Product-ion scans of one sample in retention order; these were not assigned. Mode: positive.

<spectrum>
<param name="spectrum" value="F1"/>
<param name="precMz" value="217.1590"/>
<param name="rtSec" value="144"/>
<MZ>169.094 177.011 201.042 211.014 212.949 215.088 215.139</MZ>
<rel_int>55.9 100.0 52.6 72.9 47.5 84.7 86.5</rel_int>
</spectrum>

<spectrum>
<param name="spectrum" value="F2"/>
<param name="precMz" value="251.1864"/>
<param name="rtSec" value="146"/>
<MZ>123.037 131.017 133.043 136.059 146.993 149.060 161.062 173.031 190.025 195.915 207.004 208.125 213.071 214.919 232.965</MZ>
<rel_int>86.8 84.9 100.0 90.6 96.2 73.6 71.7 47.1 75.4 96.2 73.6 98.1 79.2 69.8 100.0</rel_int>
</spectrum>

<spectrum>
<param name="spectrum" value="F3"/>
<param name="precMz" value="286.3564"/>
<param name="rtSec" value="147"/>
<MZ>123.884 131.004 134.064 135.084 139.112 167.919 195.169 215.070 225.145 229.999 231.065 239.054 248.975 249.188 272.030 284.155</MZ>
<rel_int>35.6 58.9 35.6 60.3 45.2 68.5 41.1 43.8 47.9 54.8 65.7 76.7 57.5 47.9 71.2 100.0</rel_int>
</spectrum>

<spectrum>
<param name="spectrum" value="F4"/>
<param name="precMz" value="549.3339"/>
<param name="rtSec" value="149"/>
<MZ>125.058 215.115 237.077 241.015 303.000 324.102 387.145 409.196 447.820 460.067 461.447 489.132 506.247 507.161 509.004 518.002 518.498 526.495 527.009 534.269 538.499 539.530</MZ>
<rel_int>65.6 90.2 68.9 68.9 65.6 73.8 77.1 75.4 72.2 93.5 72.2 62.3 68.9 83.6 100.0 80.4 77.1 75.4 65.6 68.9 72.2 96.8</rel_int>
</spectrum>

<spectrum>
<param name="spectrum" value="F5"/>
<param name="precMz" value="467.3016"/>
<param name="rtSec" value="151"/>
<MZ>110.070 117.092 193.029 205.085 208.952 223.060 266.032 272.063 275.133 282.151 288.104 294.714 311.215 327.088 358.217 368.056 380.225 381.036 394.111 403.205 440.515 443.234</MZ>
<rel_int>54.5 53.0 51.5 60.6 50.0 65.1 57.6 59.1 60.6 68.2 50.0 77.2 69.7 54.5 63.6 62.1 63.6 59.1 66.7 69.7 100.0 63.6</rel_int>
</spectrum>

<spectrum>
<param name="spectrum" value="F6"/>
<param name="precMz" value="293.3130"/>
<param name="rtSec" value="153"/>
<MZ>119.062 125.058 142.121 160.132 165.000 171.042 188.913 193.126 213.059 215.074 229.112 234.090 235.059 250.065 253.307 255.280 272.880 273.220 273.245 276.998 290.948 291.094</MZ>
<rel_int>43.8 24.6 95.4 100.0 33.1 37.7 20.8 26.2 33.9 34.6 20.8 20.8 32.3 30.0 23.9 40.0 31.5 32.3 23.1 25.4 26.9 31.5</rel_int>
</spectrum>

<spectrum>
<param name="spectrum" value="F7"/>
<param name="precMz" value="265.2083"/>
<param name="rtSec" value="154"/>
<MZ>121.065 134.964 148.990 159.116 161.130 179.143 180.079 182.122 185.987 187.110 189.094 193.082 203.078 207.130 213.112 219.016 242.075 249.111 263.087</MZ>
<rel_int>67.7 8.1 70.9 50.0 83.8 50.0 90.3 83.8 100.0 80.6 90.3 61.3 80.6 64.5 59.6 58.0 67.7 43.5 58.0</rel_int>
</spectrum>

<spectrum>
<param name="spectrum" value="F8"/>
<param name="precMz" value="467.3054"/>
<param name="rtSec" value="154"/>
<MZ>125.069 141.102 153.125 160.991 215.062 220.219 237.899 263.087 276.161 279.118 303.974 322.935 323.665 367.339 373.189 379.078 381.231 406.965 409.973 426.974 459.990 465.181</MZ>
<rel_int>81.6 73.3 45.0 65.0 53.3 45.0 70.0 78.4 73.3 58.3 53.3 41.7 41.7 100.0 60.0 66.7 60.0 46.7 48.3 60.0 60.0 53.3</rel_int>
</spectrum>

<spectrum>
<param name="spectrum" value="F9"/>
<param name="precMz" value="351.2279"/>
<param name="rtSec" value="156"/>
<MZ>100.945 178.172 216.123 276.085 307.136</MZ>
<rel_int>71.4 23.2 53.5 100.0 76.8</rel_int>
</spectrum>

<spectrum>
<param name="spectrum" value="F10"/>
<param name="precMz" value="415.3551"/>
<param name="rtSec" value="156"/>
<MZ>115.039 123.037 133.089 176.985 177.110 177.191 206.246 239.063 255.157 283.165 302.142 312.730 353.275 371.933 394.973 413.219 413.258 413.284</MZ>
<rel_int>59.6 38.7 100.0 72.6 54.8 24.2 69.3 56.4 27.4 70.9 72.6 8.1 46.7 70.9 30.6 83.8 72.6 58.0</rel_int>
</spectrum>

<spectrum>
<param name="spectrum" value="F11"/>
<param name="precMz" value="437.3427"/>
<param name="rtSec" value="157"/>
<MZ>120.080 155.071 178.109 179.021 186.868 213.080 217.826 222.903 266.097 287.092 293.179 315.085 350.081 353.096 359.941 363.039 363.885 381.184 384.833 394.108 398.407 418.762</MZ>
<rel_int>76.2 66.7 90.5 69.8 63.5 84.1 65.1 80.9 76.2 80.9 95.3 76.2 100.0 100.0 87.3 63.5 66.7 68.2 68.2 73.0 79.4 87.3</rel_int>
</spectrum>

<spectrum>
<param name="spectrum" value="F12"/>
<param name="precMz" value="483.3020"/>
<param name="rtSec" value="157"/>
<MZ>82.979 137.061 177.008 200.050 225.109 237.086 250.081 251.121 255.103 258.073 276.042 285.093 339.929 345.987 360.061 363.062 373.024 410.066 422.721 439.130 471.286 481.165</MZ>
<rel_int>63.8 70.7 70.7 81.0 72.4 81.0 82.8 63.8 67.3 50.0 82.8 89.7 60.4 74.2 82.8 84.5 55.2 100.0 79.3 93.1 77.6 63.8</rel_int>
</spectrum>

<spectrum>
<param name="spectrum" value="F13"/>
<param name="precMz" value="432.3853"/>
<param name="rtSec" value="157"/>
<MZ>170.873 177.111 193.071 195.100 211.054 221.127 309.186 313.233 339.207 340.979 352.199 357.092 359.390 366.985 369.054 376.861 377.055 393.764 401.493 405.153 415.249 416.256</MZ>
<rel_int>26.1 18.6 21.3 25.0 19.7 24.5 24.5 20.2 20.2 27.1 23.4 27.1 23.4 21.8 28.2 22.9 27.1 21.8 28.7 20.2 100.0 50.5</rel_int>
</spectrum>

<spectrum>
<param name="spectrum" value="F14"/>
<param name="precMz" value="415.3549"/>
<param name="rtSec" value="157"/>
<MZ>106.045 125.020 140.163 155.064 156.029 177.109 188.995 197.036 202.166 203.067 221.139 281.136 309.036 327.197 343.088 343.988 371.147 371.228 382.036 408.247 413.069 413.267</MZ>
<rel_int>38.2 39.5 61.9 38.2 72.4 100.0 65.8 68.4 42.1 71.1 43.4 67.1 32.9 46.1 32.9 39.5 54.0 84.2 50.0 79.0 26.3 44.8</rel_int>
</spectrum>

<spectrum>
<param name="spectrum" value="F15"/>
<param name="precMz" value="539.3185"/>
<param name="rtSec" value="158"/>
<MZ>132.056 162.059 194.079 210.073 287.055 308.103 321.845 322.856 356.052 368.931 426.136 446.130 466.517 472.095 480.484 488.129 494.082 507.484 508.610 510.500 532.849 536.189</MZ>
<rel_int>64.4 100.0 81.4 71.2 81.4 67.8 98.3 71.2 67.8 71.2 67.8 66.1 74.6 77.9 66.1 79.7 86.4 69.5 84.7 89.8 81.4 79.7</rel_int>
</spectrum>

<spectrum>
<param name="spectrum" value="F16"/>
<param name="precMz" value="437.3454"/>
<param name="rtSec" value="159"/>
<MZ>184.039 219.966 223.138 225.095 263.035 267.162 277.111 285.067 297.097 305.134 326.830 341.093 348.924 351.013 375.904 376.889 377.039 390.994 401.114 403.105 417.310 435.182</MZ>
<rel_int>51.6 59.7 59.7 74.2 53.2 62.9 64.5 61.3 48.4 54.9 45.2 56.4 50.0 46.8 77.4 74.2 79.0 64.5 48.4 61.3 46.8 100.0</rel_int>
</spectrum>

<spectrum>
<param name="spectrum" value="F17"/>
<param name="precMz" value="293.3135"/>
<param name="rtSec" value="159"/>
<MZ>110.974 135.091 140.109 142.123 160.136 189.094 191.050 197.056 209.076 231.934 233.731 234.097 235.255 244.985 249.965 251.960 253.032 256.968 273.219 274.220 278.132 291.238</MZ>
<rel_int>77.3 66.0 83.0 73.6 71.7 100.0 71.7 86.8 81.1 49.1 24.5 30.2 45.3 84.9 67.9 62.2 96.2 66.0 62.2 67.9 62.2 96.2</rel_int>
</spectrum>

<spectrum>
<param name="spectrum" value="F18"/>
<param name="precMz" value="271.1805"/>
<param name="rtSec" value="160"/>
<MZ>115.958 123.084 139.114 158.961 170.876 176.966 182.160 192.024 198.968 211.069 219.040 221.089 223.025 229.218 235.182 237.221 243.107 251.130 251.190 255.071 269.127 269.176</MZ>
<rel_int>69.5 69.5 86.5 74.6 98.4 57.7 66.1 74.6 78.0 84.7 88.2 88.2 76.3 78.0 78.0 86.5 100.0 89.9 69.5 66.1 76.3 88.2</rel_int>
</spectrum>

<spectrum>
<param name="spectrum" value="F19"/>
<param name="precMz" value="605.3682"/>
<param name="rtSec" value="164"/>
<MZ>151.078 178.101 179.068 181.049 192.008 192.993 194.939 228.011 302.941 339.962 346.072 351.165 373.916 393.136 414.097 468.039 522.187 545.675 564.032 602.210 602.712 603.206</MZ>
<rel_int>58.2 52.2 71.7 71.7 56.7 58.2 49.3 58.2 50.8 52.2 65.7 53.8 68.7 62.7 52.2 59.7 62.7 68.7 100.0 50.8 88.1 50.8</rel_int>
</spectrum>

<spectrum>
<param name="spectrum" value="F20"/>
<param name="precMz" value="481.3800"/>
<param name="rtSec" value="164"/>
<MZ>87.906 114.842 131.049 138.063 181.068 188.118 213.146 267.152 285.076 298.119 315.120 315.385 321.103 331.113 339.115 370.052 371.979 413.097 422.087 426.024 438.826 473.093</MZ>
<rel_int>48.3 81.0 77.6 58.6 72.4 75.8 53.4 82.7 56.9 70.7 68.9 75.8 93.1 67.2 51.7 62.1 53.4 68.9 100.0 50.0 62.1 53.4</rel_int>
</spectrum>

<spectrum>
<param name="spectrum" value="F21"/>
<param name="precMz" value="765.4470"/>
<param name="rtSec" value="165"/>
<MZ>123.044 203.160 249.113 250.119 269.029 292.069 332.037 359.065 394.139 402.095 441.163 534.168 568.094 583.083 605.222 614.198 621.215 631.978 636.031 682.156 682.733 726.319</MZ>
<rel_int>70.4 92.6 64.8 100.0 85.2 59.3 70.4 87.0 66.7 59.3 64.8 68.5 66.7 81.5 61.1 77.8 68.5 81.5 64.8 63.0 74.0 70.4</rel_int>
</spectrum>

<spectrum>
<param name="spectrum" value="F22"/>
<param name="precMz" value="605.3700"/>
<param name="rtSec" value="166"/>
<MZ>174.061 184.898 218.055 249.113 250.103 262.090 297.151 315.120 345.125 375.106 410.096 415.130 427.109 433.673 441.297 455.049 461.263 462.131 486.951 531.073 540.163 603.219</MZ>
<rel_int>51.6 40.7 46.1 51.6 45.1 57.1 50.6 40.7 38.5 41.8 42.9 44.0 50.6 46.1 40.7 40.7 49.4 59.4 45.1 42.9 51.6 100.0</rel_int>
</spectrum>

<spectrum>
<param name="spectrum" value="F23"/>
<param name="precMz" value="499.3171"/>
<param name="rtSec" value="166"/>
<MZ>153.058 181.052 185.085 237.997 261.122 265.140 269.039 275.034 286.910 297.059 320.102 337.150 355.785 357.115 359.242 361.429 365.138 376.097 395.895 413.182 496.249 497.247</MZ>
<rel_int>89.4 100.0 63.1 77.2 84.2 61.4 70.2 73.7 84.2 78.9 68.4 94.7 68.4 73.7 73.7 66.7 66.7 84.2 80.7 70.2 89.4 68.4</rel_int>
</spectrum>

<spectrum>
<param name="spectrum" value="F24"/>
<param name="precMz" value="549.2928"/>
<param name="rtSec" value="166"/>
<MZ>115.956 133.967 135.966 195.993 199.091 206.049 219.099 221.115 221.938 239.063 267.074 267.152 301.098 330.060 344.929 382.082 415.146 460.131 468.164 470.932 487.180 546.242</MZ>
<rel_int>72.0 84.0 86.0 64.0 76.0 82.0 68.0 98.0 70.0 82.0 66.0 90.0 78.0 94.0 82.0 86.0 100.0 78.0 88.0 66.0 70.0 88.0</rel_int>
</spectrum>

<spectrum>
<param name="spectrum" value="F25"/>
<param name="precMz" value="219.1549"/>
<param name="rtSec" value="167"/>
<MZ>114.089 115.054 119.049 129.070 131.042 131.082 144.046 145.065 153.009 155.084 157.971 158.066 159.076 159.971 160.086 174.072 178.965 179.066 189.089 196.093 201.092 217.099</MZ>
<rel_int>60.3 71.4 58.7 69.8 73.0 68.2 77.8 66.7 47.6 55.6 60.3 65.0 55.6 52.4 50.8 77.8 66.7 69.8 77.8 100.0 74.6 46.0</rel_int>
</spectrum>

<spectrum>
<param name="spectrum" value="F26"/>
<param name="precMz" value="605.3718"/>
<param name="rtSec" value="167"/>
<MZ>187.971 296.061 299.140 305.141 319.070 328.172 337.026 368.209 372.402 402.079 404.168 442.146 446.192 517.021 527.182 541.153 542.065 564.165 589.756 595.778 602.206 603.199</MZ>
<rel_int>56.9 60.3 63.8 79.3 58.6 63.8 63.8 81.0 63.8 84.4 48.2 50.0 55.1 56.9 100.0 87.9 74.1 63.8 50.0 62.0 74.1 60.3</rel_int>
</spectrum>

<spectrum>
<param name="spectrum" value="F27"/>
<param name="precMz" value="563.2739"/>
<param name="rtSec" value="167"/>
<MZ>153.993 196.841 249.075 265.146 267.094 277.107 278.092 281.136 305.148 315.060 324.980 333.155 355.050 359.895 388.134 392.174 398.695 409.200 420.074 510.585 535.290 560.324</MZ>
<rel_int>56.4 67.3 56.4 58.2 76.4 58.2 58.2 72.7 100.0 70.9 81.8 61.8 87.3 61.8 70.9 61.8 94.6 70.9 69.1 72.7 90.9 89.1</rel_int>
</spectrum>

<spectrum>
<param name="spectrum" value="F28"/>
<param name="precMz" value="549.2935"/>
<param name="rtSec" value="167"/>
<MZ>145.055 149.094 167.071 211.095 219.989 229.914 233.078 234.898 237.114 267.123 309.088 313.032 323.146 335.071 397.095 399.160 413.947 429.118 470.988 526.990 527.493 547.153</MZ>
<rel_int>84.5 79.3 63.8 75.9 89.6 56.9 56.9 100.0 74.2 58.6 72.4 62.1 60.4 67.2 82.8 74.2 67.2 63.8 98.3 84.5 58.6 60.4</rel_int>
</spectrum>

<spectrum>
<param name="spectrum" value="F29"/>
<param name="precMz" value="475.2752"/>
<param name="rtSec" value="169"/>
<MZ>192.033 205.142 228.132 237.108 267.156 273.989 297.350 340.087 342.778 363.126 381.114 391.040 413.097 413.267 415.982 444.148 457.136 473.141 473.254 473.293</MZ>
<rel_int>33.3 82.3 72.6 84.3 98.0 86.2 25.5 74.5 33.3 64.7 92.2 58.8 86.2 76.5 78.4 92.2 51.0 74.5 100.0 70.6</rel_int>
</spectrum>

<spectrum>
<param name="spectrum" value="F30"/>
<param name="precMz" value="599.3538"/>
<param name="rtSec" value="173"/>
<MZ>173.076 180.977 205.050 209.047 237.114 280.889 289.108 323.153 373.028 381.196 390.403 405.117 432.149 435.157 437.943 458.536 503.538 506.037 537.475 551.411 559.397 574.553</MZ>
<rel_int>59.5 82.6 74.0 59.5 76.8 66.7 65.2 76.8 66.7 71.0 68.1 71.0 62.3 100.0 59.5 74.0 58.0 63.8 69.6 63.8 72.5 60.9</rel_int>
</spectrum>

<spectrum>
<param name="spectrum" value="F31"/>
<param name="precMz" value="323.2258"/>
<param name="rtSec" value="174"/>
<MZ>117.069 129.003 139.077 140.045 154.947 161.143 179.114 190.113 193.832 199.058 204.117 222.090 235.041 237.025 253.051 263.125 267.094 267.283 277.124 280.119 285.279 321.128</MZ>
<rel_int>49.0 46.0 48.0 65.0 30.0 44.0 46.0 36.0 31.0 30.0 39.0 34.0 46.0 41.0 41.0 41.0 37.0 29.0 27.0 30.0 100.0 35.0</rel_int>
</spectrum>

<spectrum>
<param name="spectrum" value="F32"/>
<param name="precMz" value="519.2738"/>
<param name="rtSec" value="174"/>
<MZ>181.048 210.968 211.075 211.977 219.099 296.192 319.956 339.086 343.106 344.109 373.008 418.029 432.108 449.464 459.167 460.810 480.479 484.482 503.319 516.329 517.130 517.609</MZ>
<rel_int>57.9 79.0 72.0 89.5 73.7 49.1 66.7 73.7 79.0 61.4 38.6 94.8 57.9 70.2 72.0 100.0 72.0 40.4 47.4 47.4 79.0 59.6</rel_int>
</spectrum>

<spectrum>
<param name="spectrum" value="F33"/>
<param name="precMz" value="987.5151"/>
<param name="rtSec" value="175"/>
<MZ>118.986 162.031 177.059 182.047 239.072 289.078 290.067 305.141 315.102 345.206 357.040 399.816 480.265 487.114 487.267 489.140 491.145 505.129 506.132 787.127 826.116 979.721</MZ>
<rel_int>8.6 11.1 10.3 7.8 9.2 9.0 11.3 7.8 10.9 7.6 11.1 10.9 7.8 8.8 10.5 8.2 8.6 100.0 26.0 8.0 7.8 14.3</rel_int>
</spectrum>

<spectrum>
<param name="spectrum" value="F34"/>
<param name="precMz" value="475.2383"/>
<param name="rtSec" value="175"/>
<MZ>125.056 181.047 229.046 250.062 302.079 313.089 321.221 329.822 352.195 353.163 375.298 391.032 411.154 419.043 448.671 459.171 463.076 472.073 473.200</MZ>
<rel_int>50.6 100.0 42.0 66.7 7.4 35.8 55.5 43.2 48.1 30.9 38.3 38.3 46.9 42.0 34.6 53.1 33.3 74.0 75.3</rel_int>
</spectrum>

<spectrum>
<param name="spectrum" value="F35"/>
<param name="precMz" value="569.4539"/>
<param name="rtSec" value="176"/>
<MZ>106.978 202.107 204.080 250.125 251.114 254.103 270.032 297.096 341.111 379.132 405.029 416.035 422.173 441.029 442.991 490.991 496.163 498.470 505.133 527.109 567.098 567.184</MZ>
<rel_int>65.0 57.1 74.6 63.5 76.1 68.2 63.5 58.7 79.3 63.5 57.1 57.1 68.2 100.0 69.8 57.1 73.0 73.0 61.9 60.3 68.2 96.8</rel_int>
</spectrum>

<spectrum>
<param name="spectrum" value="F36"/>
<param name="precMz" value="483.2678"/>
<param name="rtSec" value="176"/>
<MZ>110.039 140.052 142.028 147.882 151.038 153.054 171.063 171.139 181.049 182.047 199.061 231.071 232.079 241.077 290.796 313.106 324.148 343.104 344.102 355.185 425.085 483.266</MZ>
<rel_int>17.5 26.5 67.5 18.5 20.0 19.5 21.5 21.5 100.0 21.5 25.5 20.0 21.0 18.0 21.0 22.5 24.5 22.5 22.0 21.0 21.0 18.5</rel_int>
</spectrum>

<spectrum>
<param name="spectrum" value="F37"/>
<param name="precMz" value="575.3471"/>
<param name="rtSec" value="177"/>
<MZ>113.025 132.037 198.007 204.980 242.045 256.121 263.132 263.940 279.052 287.042 313.980 343.195 361.244 369.168 381.122 412.908 422.014 435.174 444.824 446.512 517.167 561.503</MZ>
<rel_int>71.4 100.0 87.8 73.5 89.8 73.5 85.7 75.5 71.4 71.4 93.9 63.3 91.8 95.9 69.4 77.6 69.4 77.6 87.8 98.0 87.8 65.3</rel_int>
</spectrum>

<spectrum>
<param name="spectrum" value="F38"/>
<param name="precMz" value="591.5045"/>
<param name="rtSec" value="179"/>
<MZ>105.070 133.085 168.094 176.098 177.112 221.137 237.139 264.978 281.046 285.120 326.787 331.121 349.211 358.945 433.147 433.926 437.951 504.222 508.175 545.230 555.644 569.053</MZ>
<rel_int>40.4 100.0 33.9 40.4 51.4 43.1 50.4 31.2 37.6 33.9 31.2 29.3 34.9 47.7 32.1 33.0 39.5 38.5 38.5 46.8 39.5 42.2</rel_int>
</spectrum>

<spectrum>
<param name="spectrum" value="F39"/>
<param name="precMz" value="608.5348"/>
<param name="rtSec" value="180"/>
<MZ>110.078 131.074 149.097 153.056 249.035 279.138 280.100 295.856 296.137 325.191 327.157 345.173 347.254 353.234 426.091 447.156 452.088 497.702 560.716 563.178 569.196 591.355</MZ>
<rel_int>47.6 38.8 52.4 38.8 35.0 51.5 39.8 48.5 35.0 37.9 43.7 40.8 39.8 35.9 37.9 39.8 36.9 41.8 42.7 41.8 41.8 100.0</rel_int>
</spectrum>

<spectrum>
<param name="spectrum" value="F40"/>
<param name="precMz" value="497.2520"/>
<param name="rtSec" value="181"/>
<MZ>123.002 125.025 128.951 153.056 181.049 211.075 251.092 266.834 271.096 287.072 299.113 301.116 325.066 331.994 343.100 368.951 378.447 401.087 413.166 455.253 461.276 478.145</MZ>
<rel_int>23.2 17.4 16.9 18.8 100.0 24.6 15.9 18.8 15.9 15.9 19.3 19.3 26.1 16.4 23.7 16.9 17.4 20.8 20.3 16.4 26.1 16.9</rel_int>
</spectrum>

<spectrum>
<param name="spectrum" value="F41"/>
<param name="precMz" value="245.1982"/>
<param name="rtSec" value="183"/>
<MZ>96.992 117.004 125.094 126.102 144.986 150.165 153.096 167.105 168.135 171.102 183.099 187.075 189.112 207.099 207.135 214.083 215.086 224.000 227.054 227.126 228.141 243.073</MZ>
<rel_int>28.1 36.4 57.8 26.4 30.6 33.1 23.1 38.8 28.1 100.0 31.4 33.9 43.0 43.0 34.7 52.9 44.6 29.7 20.7 47.9 33.1 27.3</rel_int>
</spectrum>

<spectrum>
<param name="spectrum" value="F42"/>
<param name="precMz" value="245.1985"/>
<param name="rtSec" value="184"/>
<MZ>97.065 97.096 125.098 133.972 163.112 171.103 174.968 185.925 191.146 197.092 199.005 199.061 200.205 202.005 205.924 208.128 214.080 217.022 217.083 227.130 227.165 243.111</MZ>
<rel_int>32.4 37.2 41.9 41.9 44.8 63.8 38.1 46.7 33.3 43.8 20.0 34.3 19.1 25.7 37.2 34.3 48.6 37.2 36.2 100.0 44.8 24.8</rel_int>
</spectrum>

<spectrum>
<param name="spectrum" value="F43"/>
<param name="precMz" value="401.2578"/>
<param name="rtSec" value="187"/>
<MZ>131.093 137.059 156.057 167.072 203.050 204.089 207.062 217.084 229.086 232.071 236.043 247.100 294.107 300.074 315.087 332.132 351.188 371.158 375.368 383.144 384.148 399.280</MZ>
<rel_int>58.8 40.4 71.9 41.2 43.0 48.2 53.5 71.0 44.7 47.4 44.7 50.9 41.2 43.0 49.1 44.7 45.6 43.0 49.1 100.0 42.1 41.2</rel_int>
</spectrum>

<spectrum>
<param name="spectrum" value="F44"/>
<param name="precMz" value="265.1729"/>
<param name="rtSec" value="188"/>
<MZ>93.919 97.071 115.052 116.057 118.074 125.101 129.847 130.040 145.060 153.963 156.181 165.056 173.059 178.183 190.061 191.066 203.070 205.085 217.084 224.093 245.072 263.126</MZ>
<rel_int>46.6 26.7 28.4 38.8 44.8 43.1 43.1 42.2 38.8 30.2 42.2 41.4 42.2 30.2 36.2 28.4 66.4 100.0 37.9 29.3 37.9 56.9</rel_int>
</spectrum>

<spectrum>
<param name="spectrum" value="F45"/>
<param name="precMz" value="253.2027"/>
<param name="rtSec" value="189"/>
<MZ>133.084 134.106 175.079 178.085 185.920 194.073 195.061 207.096 211.101 231.998 236.171 251.089</MZ>
<rel_int>68.5 59.7 64.9 71.9 61.4 75.5 89.5 66.7 100.0 61.4 56.2 56.2</rel_int>
</spectrum>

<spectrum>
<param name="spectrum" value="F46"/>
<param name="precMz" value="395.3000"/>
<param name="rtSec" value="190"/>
<MZ>122.836 154.980 168.993 181.034 197.081 203.126 205.079 211.092 223.959 227.942 246.079 254.309 259.732 267.153 294.305 308.896 310.167 350.148 357.059 360.129 377.897 393.183</MZ>
<rel_int>42.3 52.9 54.1 36.5 54.1 51.8 49.4 48.2 44.7 29.4 35.3 25.9 58.8 45.9 50.6 31.8 43.5 40.0 32.9 36.5 55.3 100.0</rel_int>
</spectrum>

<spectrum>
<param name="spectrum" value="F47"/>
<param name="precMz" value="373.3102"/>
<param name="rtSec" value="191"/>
<MZ>109.100 127.150 133.089 133.106 137.096 149.128 177.110 181.092 191.135 193.159 195.165 209.166 211.170 212.175 213.176 221.138 291.142 328.061 328.111 352.102 362.219 363.225</MZ>
<rel_int>8.3 9.2 10.0 17.2 8.5 8.5 8.3 10.2 8.7 8.3 8.9 9.2 100.0 15.4 8.5 8.5 9.2 12.9 9.2 8.7 18.9 8.9</rel_int>
</spectrum>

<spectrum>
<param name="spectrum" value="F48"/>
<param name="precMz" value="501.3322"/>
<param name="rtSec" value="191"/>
<MZ>103.039 111.841 129.104 149.058 181.055 192.080 192.985 199.117 281.130 289.017 304.085 337.812 367.168 404.116 408.798 411.094 421.099 486.105 491.066 495.046 499.159 499.288</MZ>
<rel_int>70.9 77.4 79.0 54.8 61.3 69.4 58.1 66.1 58.1 70.9 53.2 66.1 88.7 72.6 56.4 85.4 53.2 72.6 58.1 54.8 100.0 64.5</rel_int>
</spectrum>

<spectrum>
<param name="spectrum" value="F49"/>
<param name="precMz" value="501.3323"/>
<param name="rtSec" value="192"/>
<MZ>142.113 247.045 276.141 281.076 290.043 306.965 312.659 315.148 347.109 357.228 412.164 432.261 447.181 451.166 454.909 457.059 463.188 479.172 491.718 498.816 499.196 499.245</MZ>
<rel_int>50.0 51.5 51.5 51.5 68.2 77.3 78.8 84.9 56.0 60.6 65.1 60.6 56.0 71.2 59.1 65.1 57.6 72.7 75.8 100.0 53.0 83.4</rel_int>
</spectrum>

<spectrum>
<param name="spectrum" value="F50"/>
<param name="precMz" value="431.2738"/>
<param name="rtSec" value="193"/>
<MZ>119.049 137.057 139.074 149.092 185.963 188.107 211.069 234.084 295.186 301.067 319.110 323.225 327.121 346.202 355.328 371.113 395.193 403.198 415.244 420.135 429.119 429.153</MZ>
<rel_int>75.0 60.7 85.7 66.1 60.7 100.0 75.0 71.4 75.0 83.9 71.4 60.7 80.4 91.0 82.1 64.3 100.0 87.5 100.0 96.4 94.6 67.8</rel_int>
</spectrum>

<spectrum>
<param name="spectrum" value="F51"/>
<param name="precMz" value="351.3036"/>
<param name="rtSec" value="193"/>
<MZ>96.892 96.957 160.129 217.089 218.125 232.198 239.020 250.043 275.880 279.075 289.098 291.135 297.930 309.151 314.947 316.092 333.206 334.081 347.862 349.014 349.173 349.199</MZ>
<rel_int>32.7 74.5 60.0 61.8 58.2 49.1 65.4 65.4 43.6 72.7 56.4 81.8 47.3 76.3 61.8 100.0 50.9 65.4 29.1 56.4 69.1 54.5</rel_int>
</spectrum>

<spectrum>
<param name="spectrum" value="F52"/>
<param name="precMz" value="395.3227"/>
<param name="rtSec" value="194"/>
<MZ>89.059 125.096 144.074 183.025 188.102 199.128 207.099 208.128 210.110 221.134 250.097 256.048 335.170 351.192 359.182 362.221 373.724 375.172 375.233 384.235 385.238 393.760</MZ>
<rel_int>49.0 46.9 50.0 46.9 97.0 100.0 48.0 58.2 49.0 56.1 49.0 64.3 49.0 46.9 48.0 48.0 53.1 48.0 48.0 93.9 62.3 53.1</rel_int>
</spectrum>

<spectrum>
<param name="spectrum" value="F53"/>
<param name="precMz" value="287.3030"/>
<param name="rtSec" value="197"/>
<MZ>125.056 127.108 153.132 165.003 181.071 184.172 185.173 189.061 204.997 209.122 220.105 220.934 227.063 235.197 238.108 244.195 254.081 265.069 269.215 271.151 273.213 275.028</MZ>
<rel_int>9.6 6.9 7.1 6.9 6.2 100.0 19.8 8.4 7.1 6.5 7.8 7.6 7.1 8.4 6.2 7.6 6.7 6.9 8.4 7.3 7.5 9.3</rel_int>
</spectrum>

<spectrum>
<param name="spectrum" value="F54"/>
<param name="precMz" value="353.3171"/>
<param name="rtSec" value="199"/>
<MZ>108.081 139.067 171.118 172.127 235.096 273.970 281.036 302.073 303.101 304.085 319.156 322.656 331.044 335.210 351.172 351.215 351.382</MZ>
<rel_int>54.5 63.6 56.1 62.1 56.1 100.0 54.5 60.6 7.6 68.2 24.2 60.6 71.2 48.5 92.4 92.4 22.7</rel_int>
</spectrum>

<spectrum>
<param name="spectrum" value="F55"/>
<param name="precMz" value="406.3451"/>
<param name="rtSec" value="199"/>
<MZ>131.049 148.054 149.019 202.076 219.061 267.075 269.124 275.166 282.101 333.126 334.081 341.020 345.155 363.175 371.147 383.881 384.197 386.216 388.134 401.186 403.741 404.184</MZ>
<rel_int>85.7 73.2 80.4 76.8 64.3 82.1 87.5 71.4 100.0 67.9 76.8 69.6 75.0 87.5 76.8 73.2 91.1 69.6 78.6 67.9 92.9 75.0</rel_int>
</spectrum>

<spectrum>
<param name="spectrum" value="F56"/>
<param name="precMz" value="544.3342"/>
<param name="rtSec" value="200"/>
<MZ>110.032 129.037 139.037 153.061 181.047 185.079 238.953 275.087 302.104 343.102 344.093 365.138 386.983 410.203 480.479 489.462 496.180 497.098 498.494 502.891 541.726 542.176</MZ>
<rel_int>17.2 16.1 22.6 15.0 100.0 33.9 16.4 15.3 15.0 26.3 19.3 16.1 15.7 15.7 16.4 17.2 18.6 15.7 21.5 16.1 19.3 17.5</rel_int>
</spectrum>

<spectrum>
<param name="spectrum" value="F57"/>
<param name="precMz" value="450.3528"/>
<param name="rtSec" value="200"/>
<MZ>131.072 133.112 161.065 181.047 251.165 270.087 276.128 276.157 305.784 336.190 378.268 399.076 399.669 406.223 413.255 421.772 433.834 435.186 439.247 439.747 447.736 448.259</MZ>
<rel_int>46.4 54.6 57.7 64.9 57.7 37.1 44.3 50.5 44.3 43.3 36.1 38.1 37.1 69.1 39.2 44.3 46.4 45.4 100.0 35.0 51.5 54.6</rel_int>
</spectrum>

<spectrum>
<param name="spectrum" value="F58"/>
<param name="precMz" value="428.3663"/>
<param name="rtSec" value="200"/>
<MZ>159.114 199.128 201.115 216.047 232.134 234.124 237.994 239.146 243.154 265.156 271.066 295.199 297.862 319.230 335.180 343.099 381.157 384.006 385.215 389.216 393.176 396.338</MZ>
<rel_int>41.3 100.0 34.9 35.8 54.2 36.7 34.9 40.4 44.9 42.2 60.5 44.9 56.9 36.7 42.2 40.4 34.9 37.6 47.7 33.0 48.6 57.8</rel_int>
</spectrum>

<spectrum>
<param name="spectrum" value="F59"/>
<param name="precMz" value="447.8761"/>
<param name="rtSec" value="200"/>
<MZ>105.068 111.013 141.076 177.106 210.110 232.128 242.004 243.151 269.182 279.125 288.128 312.987 348.107 363.126 399.120 401.146 417.745 431.132 437.281 439.258 439.749 440.265</MZ>
<rel_int>40.2 44.9 49.6 43.0 60.7 47.7 40.2 48.6 50.5 41.1 40.2 42.1 60.7 48.6 52.3 47.7 42.1 42.1 41.1 100.0 41.1 41.1</rel_int>
</spectrum>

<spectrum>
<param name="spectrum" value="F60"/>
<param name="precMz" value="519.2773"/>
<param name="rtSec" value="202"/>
<MZ>113.022 123.044 190.930 205.128 207.101 220.025 271.915 281.149 314.114 327.092 335.217 344.331 365.233 374.994 412.127 447.130 453.319 454.408 483.174 487.171 498.505 517.189</MZ>
<rel_int>59.0 88.5 63.9 78.7 77.1 70.5 100.0 54.1 80.3 65.6 49.2 41.0 57.4 62.3 72.1 55.7 50.8 52.4 72.1 44.3 86.9 45.9</rel_int>
</spectrum>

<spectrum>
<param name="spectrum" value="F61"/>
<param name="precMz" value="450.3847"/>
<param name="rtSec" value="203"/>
<MZ>131.065 199.125 201.129 222.137 243.145 265.168 282.121 311.170 314.322 323.175 331.139 341.226 359.084 361.119 366.196 369.229 394.120 402.985 404.117 416.144 439.255 444.668</MZ>
<rel_int>36.1 39.8 43.5 39.8 100.0 72.2 38.9 36.1 38.9 36.1 38.0 41.7 42.6 36.1 42.6 38.0 41.7 48.1 40.7 36.1 41.7 43.5</rel_int>
</spectrum>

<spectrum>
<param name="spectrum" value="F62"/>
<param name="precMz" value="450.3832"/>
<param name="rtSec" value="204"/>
<MZ>87.044 94.122 100.861 120.943 139.075 165.036 191.110 207.062 210.087 221.139 239.146 255.103 257.020 265.157 291.088 319.192 345.133 375.658 387.093 389.222 426.917 435.262</MZ>
<rel_int>53.6 73.9 53.6 68.1 72.5 52.2 65.2 71.0 89.8 82.6 72.5 58.0 65.2 59.4 69.6 76.8 73.9 100.0 78.3 69.6 58.0 53.6</rel_int>
</spectrum>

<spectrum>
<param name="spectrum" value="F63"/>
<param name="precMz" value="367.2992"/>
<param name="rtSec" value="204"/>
<MZ>127.950 146.119 167.077 169.081 217.987 231.102 250.116 251.129 252.137 256.739 265.140 287.022 291.074 291.159 297.347 309.176 314.859 328.234 344.113 347.165 351.207 365.197</MZ>
<rel_int>66.3 43.8 42.5 45.0 65.0 48.8 57.5 100.0 26.3 65.0 45.0 13.8 33.8 41.3 11.3 58.8 55.0 21.3 36.3 43.8 42.5 51.3</rel_int>
</spectrum>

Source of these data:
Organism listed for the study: Homo sapiens
MS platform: maXis
Preparation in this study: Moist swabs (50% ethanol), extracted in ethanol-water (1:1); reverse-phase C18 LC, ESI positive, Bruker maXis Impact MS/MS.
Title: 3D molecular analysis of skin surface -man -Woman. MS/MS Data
